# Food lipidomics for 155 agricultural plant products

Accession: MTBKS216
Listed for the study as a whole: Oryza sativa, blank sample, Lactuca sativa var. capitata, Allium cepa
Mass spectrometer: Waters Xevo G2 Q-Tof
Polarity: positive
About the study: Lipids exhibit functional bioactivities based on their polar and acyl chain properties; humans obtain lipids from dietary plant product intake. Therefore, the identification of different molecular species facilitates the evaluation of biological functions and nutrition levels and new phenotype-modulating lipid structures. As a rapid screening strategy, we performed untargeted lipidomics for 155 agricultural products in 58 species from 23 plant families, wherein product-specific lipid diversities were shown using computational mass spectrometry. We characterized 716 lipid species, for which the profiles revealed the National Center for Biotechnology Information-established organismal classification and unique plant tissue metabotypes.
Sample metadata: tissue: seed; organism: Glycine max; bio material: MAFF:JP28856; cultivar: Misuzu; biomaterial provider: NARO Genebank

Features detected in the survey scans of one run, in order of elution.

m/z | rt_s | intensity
267.162 | 129 | 6.3e2
389.266 | 129 | 6.0e2
225.152 | 130 | 8.3e2
234.128 | 130 | 6.7e2
352.316 | 130 | 1.3e3
260.148 | 130 | 1.1e3
269.138 | 130 | 8.0e2
271.148 | 130 | 6.6e2
567.303 | 131 | 1.9e3
275.259 | 131 | 1.1e3
151.111 | 131 | 8.6e2
215.128 | 131 | 6.6e2
167.066 | 131 | 6.0e2
844.536 | 131 | 5.9e2
510.356 | 131 | 5.6e2
624.435 | 131 | 1.4e3
179.070 | 131 | 1.1e3
262.168 | 131 | 6.2e2
229.109 | 131 | 6.0e2
352.321 | 132 | 1.3e3
179.073 | 132 | 1.0e3
185.118 | 132 | 9.4e2
184.071 | 132 | 5.7e2
495.311 | 133 | 2.2e3
517.286 | 133 | 2.1e3
262.162 | 133 | 8.2e2
146.982 | 133 | 7.6e2
385.323 | 133 | 7.4e2
269.174 | 133 | 7.1e2
255.165 | 133 | 6.4e2
299.258 | 133 | 6.2e2
123.081 | 133 | 1.3e3
243.123 | 133 | 7.3e2
187.100 | 133 | 7.2e2
227.199 | 133 | 6.0e2
832.565 | 134 | 1.9e3
245.138 | 134 | 8.4e2
297.163 | 134 | 6.9e2
245.141 | 135 | 1.2e3
251.185 | 135 | 1.1e3
